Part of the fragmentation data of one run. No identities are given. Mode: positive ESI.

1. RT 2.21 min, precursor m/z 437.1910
437.1935=999
377.1967=177
295.1945=158
336.2220=19
303.1222=14
355.2168=14
313.2063=8

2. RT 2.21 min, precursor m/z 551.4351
295.1946=999
551.4349=747
534.2843=281
119.0859=44

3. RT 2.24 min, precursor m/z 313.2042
295.1948=999
149.0232=312
91.0556=274
205.0856=87
313.2078=82

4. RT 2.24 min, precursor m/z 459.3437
459.3430=999
279.2173=302
399.3018=130
339.2450=116
399.3349=83
339.2751=75
399.1824=24
301.2066=21
442.3771=20
358.2233=18
295.1927=16
399.2407=15
298.1992=15
417.3351=14
403.1923=14
399.2552=14
321.2361=13
441.3724=12
297.1987=12

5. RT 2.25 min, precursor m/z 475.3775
295.1949=999
355.2162=437
475.3728=165
415.2708=64

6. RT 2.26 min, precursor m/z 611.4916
551.4345=999
524.3712=955
295.1940=921
576.4714=442
594.4832=377
611.4971=255
558.4568=173
279.2336=82
184.0727=77
355.2189=69
280.2335=67
404.3616=58
506.3588=58
278.2203=45

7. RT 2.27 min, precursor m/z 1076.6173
546.3540=999
1076.6132=328
487.2820=66
820.5688=43

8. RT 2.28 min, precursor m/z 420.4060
88.1128=999
420.4031=878
171.1364=423
403.3082=147
403.2735=64
355.0790=54
129.0576=53
335.1789=49
313.0061=49
325.0347=44
385.3444=42

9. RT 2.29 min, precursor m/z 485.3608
485.3566=999
429.1570=503
223.0542=183
324.3249=106
279.1161=104
373.0989=73
335.1791=52
468.3782=51
467.2768=46
427.3947=44
271.2158=43
205.0444=42
271.2032=36
241.1927=32
151.0538=32
215.1405=27
159.0751=27
297.1237=27
119.0841=26
241.0611=23

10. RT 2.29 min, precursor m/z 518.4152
501.3929=999
462.1868=578
433.1538=411
237.1457=349
238.1480=305
459.2433=301
501.2141=280
483.3770=259
239.1655=248
377.0989=210
501.4216=182
304.2377=176
459.2029=171
406.1293=163
335.1712=162
321.0286=121
461.1898=108
455.3815=108
104.1114=97
313.2758=89
223.0572=88
280.1146=84

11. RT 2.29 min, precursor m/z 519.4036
519.4016=999
239.1612=107
501.3915=72
502.3980=55
459.1886=46
313.2777=30
389.3393=27
460.2567=25
484.3707=17
321.2339=14
483.3704=13
502.2102=13
501.4274=12
483.3916=12
223.1654=10
369.2865=10
314.2767=9
295.2159=9
303.2322=8
347.2994=8
460.2901=8
355.2510=7

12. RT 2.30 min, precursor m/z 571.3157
571.3177=999
511.3005=124
553.4147=89
59.0627=86
511.1860=60
372.2275=56
371.2245=53
511.2140=47
554.3424=44
455.1400=43
554.2078=40
133.0850=31
554.3744=30
513.2654=29
554.4189=26
535.4490=23
177.1140=22
386.2038=22
539.3503=20
281.2422=20
281.2526=20
553.4354=19

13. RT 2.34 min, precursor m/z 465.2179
331.1442=999
235.1485=837
220.1255=406
237.1654=216
223.1499=157
281.1121=92
447.3383=70
299.1244=68
225.0679=66
251.1486=63
361.2100=53
361.1931=51
119.0830=46
131.0855=45
448.3510=44

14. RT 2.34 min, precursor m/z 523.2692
523.2727=999
505.4286=339
403.2141=261
59.0623=121
469.3953=69
463.2314=68
463.1567=42
487.4134=41
463.2812=35
321.2108=35
235.1485=35
345.2830=32
331.1431=30
220.1275=29
211.0921=25
359.3022=25
455.1273=19
445.4060=18
487.3799=17
363.2793=17
506.3128=15

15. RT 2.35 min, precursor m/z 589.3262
589.3267=999
59.0638=145
531.2768=12
546.3489=8
587.5680=6
487.2828=6

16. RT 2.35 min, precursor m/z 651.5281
651.5347=999
184.0735=315
59.0629=104
185.0766=90
591.4475=63
546.3665=33
634.3990=30
444.2421=25
633.2974=18
104.1052=14

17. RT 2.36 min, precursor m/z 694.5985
694.5953=999
634.4456=411
579.5345=306
100.1123=117
184.0737=28
407.2479=16

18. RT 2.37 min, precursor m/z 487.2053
219.0529=999
353.1352=389
146.9809=272
341.3070=249
307.2316=236
367.2437=235
367.2905=229
306.2426=202
452.3607=159
157.0630=131
469.2417=130
367.2672=113
88.1103=96
443.2609=94
431.1711=93
119.0804=82
321.2149=80

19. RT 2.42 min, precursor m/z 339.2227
321.2115=999
219.0182=47
279.2280=43
322.2195=43

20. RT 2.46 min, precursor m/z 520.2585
503.2325=999
377.0914=928
433.1551=622
520.2619=478
321.0295=310
503.4099=176
239.1631=86
147.0211=66
240.1658=62
485.3965=46
447.1664=41

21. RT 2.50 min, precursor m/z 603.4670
603.4631=999
321.2101=744

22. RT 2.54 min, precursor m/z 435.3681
239.1488=999
435.3734=635
417.3307=514
399.3373=302
133.0873=278
375.2348=228
229.0036=127
84.0806=123
417.3827=103
352.2072=94
352.1833=94
197.1248=94
183.0375=68
399.3115=67
88.1136=62
147.1156=61
89.0602=46
173.1290=44

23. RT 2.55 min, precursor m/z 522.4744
522.4731=999
88.1142=360
505.4224=56
486.3955=44
279.2303=35
505.3885=33
487.3848=32
504.4079=32
487.4059=28
184.0766=24
505.3549=24
504.3781=19
403.2216=17
385.3204=16

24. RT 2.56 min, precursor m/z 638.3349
582.2452=999
526.1840=275
581.2417=156
621.3050=106
525.1802=96
337.0235=71
393.0836=64
394.0911=41
470.1206=40

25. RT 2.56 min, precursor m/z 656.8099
639.3113=999
637.3038=827
583.2468=377
656.8062=297
581.2418=270
654.3297=127
640.3160=126
582.2469=100
527.1844=89
525.1812=68
638.3094=59

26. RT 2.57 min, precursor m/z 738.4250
738.4220=999
102.1291=274
637.3028=120
581.2352=40
102.0924=12

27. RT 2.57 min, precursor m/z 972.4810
637.3050=999
654.3322=312
972.4791=275
581.2410=144
638.3056=41

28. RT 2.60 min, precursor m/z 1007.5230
637.3040=999
724.4081=782
1007.5156=253
654.3335=244
581.2418=117
947.5116=112
370.3016=68
638.3081=62
369.2957=57

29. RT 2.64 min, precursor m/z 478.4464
478.4453=999
88.1131=906

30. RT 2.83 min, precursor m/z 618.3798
618.3781=999
88.1140=470
531.2726=49

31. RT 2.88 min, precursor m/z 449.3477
449.3518=999
59.0629=289
413.3394=89
431.3519=49
431.3376=27
431.3757=27
431.4021=27
102.1321=18
403.3658=18
221.0478=13

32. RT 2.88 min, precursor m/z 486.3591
486.3564=999
88.1138=480
469.3940=160
399.2420=89
433.3611=61
451.3971=31
135.1136=26

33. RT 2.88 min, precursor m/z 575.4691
575.4623=999
433.1537=462
557.4542=281
433.3345=102
335.1772=89
377.0896=67
539.4470=38
425.3405=36
403.3406=35
521.4349=32
447.3486=32
415.3365=30
271.2059=28
279.1166=28
321.0315=23
439.3503=23
463.3347=21
389.3373=19

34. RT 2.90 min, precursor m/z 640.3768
640.3754=999
102.1288=224
605.5118=32
623.5216=29
587.4993=22
543.0713=17
539.2595=13
463.3867=9
540.2607=9

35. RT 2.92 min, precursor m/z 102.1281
102.1294=999
60.0479=619
60.0850=334

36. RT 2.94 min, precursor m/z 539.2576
539.2560=999
522.4211=653
504.4152=235
159.0798=198
483.1923=76
468.3872=69
175.0173=63
279.2360=52
231.0769=50
483.2090=48
224.1738=46
479.2431=41
107.0468=32
88.1134=30
522.1367=27
521.3662=27
223.1694=26

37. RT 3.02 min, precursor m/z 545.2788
435.1698=999
545.2811=639
229.0031=305
183.0406=144
379.1038=101
165.0318=62
321.2358=40

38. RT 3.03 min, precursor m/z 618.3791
618.3784=999
88.1134=403
531.2755=43
337.2358=21

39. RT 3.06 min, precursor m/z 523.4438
523.4414=999
506.4304=821
505.4327=410
487.4107=306
488.4179=210
469.4237=113
88.1109=98
445.4024=91
470.3942=75
470.4215=75
207.1723=75
463.1931=75
452.3944=55
245.2235=54
393.1667=51
358.2857=49
59.0618=40
221.1581=39
463.2289=37
451.3917=37

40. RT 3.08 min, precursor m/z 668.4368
608.5001=999
323.2253=577
668.4389=466
324.2318=419
309.2080=186
310.2137=126
607.5103=83
384.2532=71
626.5204=50
607.4846=49

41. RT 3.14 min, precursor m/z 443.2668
323.2262=999
443.2648=271
383.2452=209
309.2094=195
383.2836=54

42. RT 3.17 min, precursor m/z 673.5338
329.2428=999
673.5340=603
367.2812=167
389.2625=56

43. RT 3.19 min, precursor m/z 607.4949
323.2254=999
607.4932=997

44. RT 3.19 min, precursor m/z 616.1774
616.1754=999
557.1645=114
599.5170=32
281.2474=24
299.2559=10
317.2656=10
282.2537=9
498.2779=8
496.1864=8
283.2573=7
563.4971=7
580.5225=6
498.1579=6
581.4891=6
581.5114=6
245.2344=6
614.2131=5

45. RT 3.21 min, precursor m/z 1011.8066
1011.8011=999
667.5162=747
951.7851=80
727.5341=71
635.4820=30

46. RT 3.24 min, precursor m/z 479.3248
88.1136=999
479.3256=683
89.1166=235
59.0633=156
323.2274=47

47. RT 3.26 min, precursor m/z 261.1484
98.9767=999
160.0373=330
140.0031=309
99.9794=272
158.9975=247
141.0022=194
201.0269=185
160.0037=165
174.1128=115
226.1571=115
159.0362=96
159.0277=82
219.1175=64

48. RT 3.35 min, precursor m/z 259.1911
158.0135=999
172.1096=418
98.9754=334
88.1108=161
242.1428=153
223.1319=146
217.1200=144
138.9688=116
181.0171=99
130.0915=84
217.1491=72

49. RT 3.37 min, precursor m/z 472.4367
102.1283=999
413.2695=953
472.4327=862
414.2674=700
437.3851=183
419.3752=181
88.1137=136
391.3857=125
437.4012=53
301.1340=44
301.1481=44
123.0766=42

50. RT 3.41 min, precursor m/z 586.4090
569.3813=999
586.4165=396
119.0858=116
135.0803=63
435.3083=58

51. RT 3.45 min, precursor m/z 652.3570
652.3519=999
88.1132=184
261.1107=23
262.1141=20
413.2761=13
635.2830=12
589.4058=12
617.4549=10
592.3683=10
616.3394=9
635.3917=7

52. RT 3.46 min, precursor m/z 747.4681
618.3172=999
747.4728=660
562.2526=397
506.1926=387
674.3763=367
730.4440=226
276.0977=108
438.1976=84
600.3031=71
177.0895=63
544.2441=54
400.1504=48

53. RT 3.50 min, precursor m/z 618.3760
618.3750=999
88.1137=207
531.2768=13
228.2656=8

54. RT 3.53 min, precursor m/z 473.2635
413.2661=999
473.2615=435
414.2695=120
59.0627=59
301.1388=58

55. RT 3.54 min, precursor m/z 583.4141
583.4111=999
566.2501=785
565.4124=260
413.2677=97
305.2653=82
219.1720=80
510.1897=77
461.7993=55
566.2834=54
529.4736=46
565.3843=45
145.1004=40
548.5126=40
547.5029=40
125.0955=37
473.3246=37
566.3983=34
566.5292=34

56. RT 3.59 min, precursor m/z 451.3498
451.3510=999
59.0631=206
60.0832=92
391.2808=44
434.3645=42
392.2900=41
150.0254=33
149.0200=31
434.1586=31
60.0653=28
364.2319=23
368.1752=20
61.0864=18
433.3923=16
433.3003=15
127.0838=15
433.4090=12
433.2415=12
410.2699=12
410.2984=12
398.3479=12
350.2382=11

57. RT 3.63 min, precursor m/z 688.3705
688.3627=999
671.3383=640
551.2843=436
431.2260=337
549.2612=163
391.2800=137
149.0233=65
105.0700=64
395.2139=54
511.2551=44
285.1685=43
411.2035=42
483.1887=39
403.2061=38
671.4784=37
625.4720=35
271.1370=32
413.2276=30
533.2623=29
407.1857=29
279.1573=29
285.1812=29

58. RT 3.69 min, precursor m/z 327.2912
98.9845=999
250.9992=708
309.2794=632
174.9921=585
215.0256=353
152.0618=200
88.1137=176
233.0396=159
153.0706=148
228.0946=146
251.0489=118
285.1859=113
240.1666=84
109.1004=80
310.1750=76
100.1134=66
310.2352=63
168.0562=63
155.1152=56
310.3105=56
57.0731=55
226.0798=50

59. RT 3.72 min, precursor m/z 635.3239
635.3245=999
579.2675=193
523.2014=137
467.1371=60
219.1751=40
361.0978=32
163.1106=24
279.1135=22
271.2046=21
241.1944=14
215.1423=8
411.0744=8
335.1787=8

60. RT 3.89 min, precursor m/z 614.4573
614.4620=999
177.0916=208
597.5007=52
415.2337=49
281.2486=32
579.4939=27
317.2678=20
133.0664=19
561.4934=16
555.1772=16
429.2357=15
597.4549=15
413.2624=14
263.2364=12
554.2592=12
224.1776=11
420.2379=11
133.0884=10
489.0547=9
279.2301=9
414.2648=9
299.2607=9

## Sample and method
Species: Homo sapiens
Sample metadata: method: reversed-phase LC-MS, positive mode, QTOF; clinical group: scleroderma, low risk of PAH; material: plasma; treatment: rest
Data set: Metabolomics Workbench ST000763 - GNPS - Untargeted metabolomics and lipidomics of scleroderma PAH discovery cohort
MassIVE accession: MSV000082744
